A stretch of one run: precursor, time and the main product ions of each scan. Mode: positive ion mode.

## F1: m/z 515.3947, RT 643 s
msms <- data.frame(MZ = c(144.872, 152.965, 167.149, 183.070, 229.246, 256.305, 257.264, 274.266, 283.259, 284.266, 313.865, 317.941, 352.411, 358.234, 366.379, 375.201, 379.792, 383.195, 395.828, 408.778, 431.141, 475.147, 513.323, 513.402, 513.511, 513.574, 515.391),
  rel_int = c(4, 4, 4, 4, 5, 4, 6, 6, 6, 9, 4, 4, 4, 4, 4, 4, 5, 4, 4, 4, 5, 4, 4, 4, 8, 4, 100))

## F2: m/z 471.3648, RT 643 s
msms <- data.frame(MZ = c(160.952, 161.064, 163.993, 165.972, 172.116, 173.078, 173.115, 174.115, 191.879, 191.978, 199.008, 203.969, 204.042, 210.107, 217.022, 253.171, 266.070, 268.076, 269.047, 280.254, 286.034, 287.094, 301.008, 318.040, 320.165, 333.044, 343.006, 359.137, 364.953, 383.155, 396.296, 398.774, 429.456, 469.090, 469.362, 471.368),
  rel_int = c(4, 4, 5, 3, 47, 4, 5, 6, 4, 6, 5, 4, 4, 4, 4, 3, 3, 5, 6, 4, 4, 5, 7, 4, 4, 4, 4, 4, 5, 5, 4, 4, 5, 4, 4, 100))

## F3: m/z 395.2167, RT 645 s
msms <- data.frame(MZ = c(145.018, 147.009, 152.991, 153.021, 154.998, 156.982, 157.009, 158.994, 159.026, 160.991, 167.041, 169.002, 169.041, 170.998, 173.015, 174.993, 176.999, 181.053, 183.029, 183.047, 183.064, 184.988, 185.010, 186.979, 186.997, 189.009, 191.002, 191.024, 197.086, 199.006, 199.028, 201.039, 203.022, 205.019, 207.069, 307.143),
  rel_int = c(100, 39, 38, 40, 32, 37, 47, 44, 24, 25, 29, 20, 26, 48, 57, 81, 32, 23, 28, 21, 24, 66, 32, 27, 27, 64, 37, 26, 21, 25, 83, 29, 31, 22, 20, 26))

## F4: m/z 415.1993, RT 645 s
msms <- data.frame(MZ = c(145.979, 146.014, 151.152, 162.986, 169.051, 170.015, 170.033, 176.054, 181.030, 184.038, 184.871, 185.071, 196.043, 197.094, 198.039, 198.169, 204.942, 212.059, 215.014, 218.162, 235.065, 257.045, 259.089, 297.308, 298.328, 325.147, 334.176, 345.230, 354.215, 358.209, 385.237, 386.244, 388.339, 396.426, 397.409, 413.328),
  rel_int = c(9, 10, 8, 8, 13, 14, 16, 9, 13, 15, 9, 9, 8, 12, 17, 9, 10, 10, 14, 10, 11, 8, 21, 11, 10, 9, 9, 13, 11, 10, 9, 11, 9, 10, 10, 100))

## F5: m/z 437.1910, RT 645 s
msms <- data.frame(MZ = c(152.968, 157.033, 159.000, 159.972, 167.034, 170.009, 171.001, 171.042, 173.010, 173.991, 174.024, 174.989, 177.010, 178.065, 181.063, 183.076, 184.984, 185.023, 187.005, 188.012, 189.006, 189.029, 191.004, 199.026, 202.027, 215.035, 217.049, 224.131, 227.062, 270.241, 311.157, 313.186, 315.173, 349.202, 435.274, 437.196),
  rel_int = c(17, 27, 36, 30, 20, 43, 28, 20, 31, 21, 23, 30, 42, 17, 22, 18, 20, 19, 48, 56, 40, 18, 28, 45, 33, 19, 18, 23, 24, 17, 21, 26, 18, 22, 22, 100))

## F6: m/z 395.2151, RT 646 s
msms <- data.frame(MZ = c(145.014, 150.977, 153.022, 155.017, 156.993, 157.016, 159.003, 159.025, 159.993, 167.035, 169.008, 169.026, 169.051, 170.046, 170.995, 173.012, 174.992, 176.002, 177.002, 182.081, 183.011, 183.045, 184.988, 185.010, 185.037, 187.021, 189.005, 190.006, 191.021, 192.031, 199.004, 199.023, 201.032, 203.033, 213.037, 329.170),
  rel_int = c(23, 18, 30, 15, 21, 20, 49, 16, 14, 22, 13, 24, 19, 14, 49, 72, 100, 20, 21, 17, 14, 13, 44, 28, 17, 23, 68, 14, 38, 15, 21, 24, 22, 16, 14, 20))

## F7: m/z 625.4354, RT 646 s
msms <- data.frame(MZ = c(169.157, 182.965, 184.076, 193.118, 194.925, 216.058, 221.930, 234.217, 237.167, 262.141, 287.099, 299.291, 303.210, 310.154, 311.286, 312.159, 318.233, 320.246, 332.223, 347.180, 349.004, 361.202, 363.920, 369.241, 383.275, 393.233, 396.235, 427.789, 435.848, 436.043, 437.186, 437.240, 491.080, 622.031, 623.423, 625.427),
  rel_int = c(15, 18, 56, 17, 15, 15, 20, 20, 15, 19, 17, 17, 18, 26, 15, 17, 28, 19, 31, 32, 16, 21, 19, 17, 21, 18, 24, 21, 18, 16, 17, 29, 19, 16, 15, 100))

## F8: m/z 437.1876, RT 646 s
msms <- data.frame(MZ = c(152.977, 153.010, 154.985, 155.997, 158.994, 159.030, 159.973, 160.986, 167.012, 169.056, 170.007, 171.001, 174.000, 174.992, 184.023, 184.989, 185.011, 186.999, 188.016, 189.006, 191.022, 197.057, 199.036, 201.043, 204.982, 213.037, 217.032, 224.120, 227.046, 236.125, 299.065, 310.151, 311.124, 313.166, 331.193, 437.189),
  rel_int = c(17, 16, 16, 18, 17, 12, 39, 15, 18, 19, 31, 19, 13, 26, 24, 14, 21, 19, 20, 26, 18, 16, 19, 13, 12, 17, 15, 14, 16, 18, 13, 17, 20, 24, 28, 100))

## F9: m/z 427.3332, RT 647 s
msms <- data.frame(MZ = c(157.080, 158.006, 158.970, 159.014, 165.037, 167.106, 173.032, 175.048, 183.189, 184.024, 185.124, 189.017, 193.058, 197.026, 207.086, 211.067, 212.107, 243.109, 243.291, 249.890, 268.120, 301.136, 301.172, 309.266, 311.302, 315.121, 315.149, 322.329, 327.173, 338.807, 340.085, 360.207, 384.258, 387.189, 425.290, 427.338),
  rel_int = c(4, 4, 4, 4, 4, 18, 4, 4, 3, 6, 4, 14, 4, 4, 3, 4, 5, 4, 3, 4, 4, 5, 8, 4, 8, 16, 8, 4, 4, 4, 4, 6, 4, 4, 5, 100))

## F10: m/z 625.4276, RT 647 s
msms <- data.frame(MZ = c(153.147, 158.977, 169.031, 176.042, 184.028, 184.074, 185.078, 192.107, 207.016, 226.034, 232.071, 262.946, 273.787, 283.033, 288.044, 311.304, 316.032, 325.145, 325.182, 328.159, 332.220, 355.277, 365.061, 367.225, 387.233, 389.234, 394.453, 439.013, 461.176, 476.133, 483.265, 500.710, 536.258, 544.221, 623.324, 623.415),
  rel_int = c(8, 7, 7, 7, 7, 100, 9, 7, 7, 7, 7, 9, 7, 7, 7, 9, 8, 8, 10, 8, 16, 8, 11, 7, 8, 8, 7, 9, 9, 7, 7, 7, 7, 7, 7, 8))

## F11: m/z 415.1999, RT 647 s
msms <- data.frame(MZ = c(150.986, 151.981, 154.004, 157.014, 157.994, 159.001, 162.051, 163.983, 167.081, 167.997, 169.004, 170.009, 170.077, 171.005, 172.122, 178.988, 181.048, 181.955, 183.172, 184.025, 184.058, 184.169, 189.008, 200.011, 202.824, 219.099, 242.826, 300.033, 303.082, 333.169, 371.241, 372.166, 372.245, 374.197, 381.173, 413.326),
  rel_int = c(7, 7, 6, 7, 8, 7, 7, 6, 6, 7, 8, 9, 7, 7, 6, 7, 8, 7, 8, 15, 7, 6, 7, 6, 8, 6, 7, 6, 6, 6, 8, 8, 6, 6, 8, 100))

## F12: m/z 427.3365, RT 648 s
msms <- data.frame(MZ = c(154.002, 156.000, 167.003, 167.109, 168.195, 169.032, 170.016, 171.012, 179.042, 181.108, 185.053, 186.124, 189.017, 189.040, 190.053, 195.069, 198.033, 201.024, 210.050, 213.068, 254.105, 281.189, 296.096, 301.143, 311.273, 311.308, 315.123, 324.317, 326.787, 332.091, 334.226, 383.141, 387.173, 391.200, 425.299, 427.339),
  rel_int = c(5, 5, 6, 7, 4, 6, 5, 4, 9, 6, 7, 4, 10, 5, 4, 4, 6, 6, 4, 5, 5, 4, 5, 13, 5, 17, 18, 5, 6, 5, 5, 4, 4, 4, 7, 100))

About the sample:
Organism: Pseudomonas psychrophila
Study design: Pseudomonas psychrophila JB418 was grown on 10% cheese curd agar and extracted with acetonitrile for LC-MS/MS. Individual biological replicates, a pooled replicate, medium controls and solvent blanks were analysed.
This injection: medium: 10% cheese curd agar; extract: acetonitrile; strain: JB418; method: Bruker compact qTOF, 90% methanol
Data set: 20200311 Pseudomonas psychrophila sp JB418 MS2
Keywords: Pseudomonas psychrophila
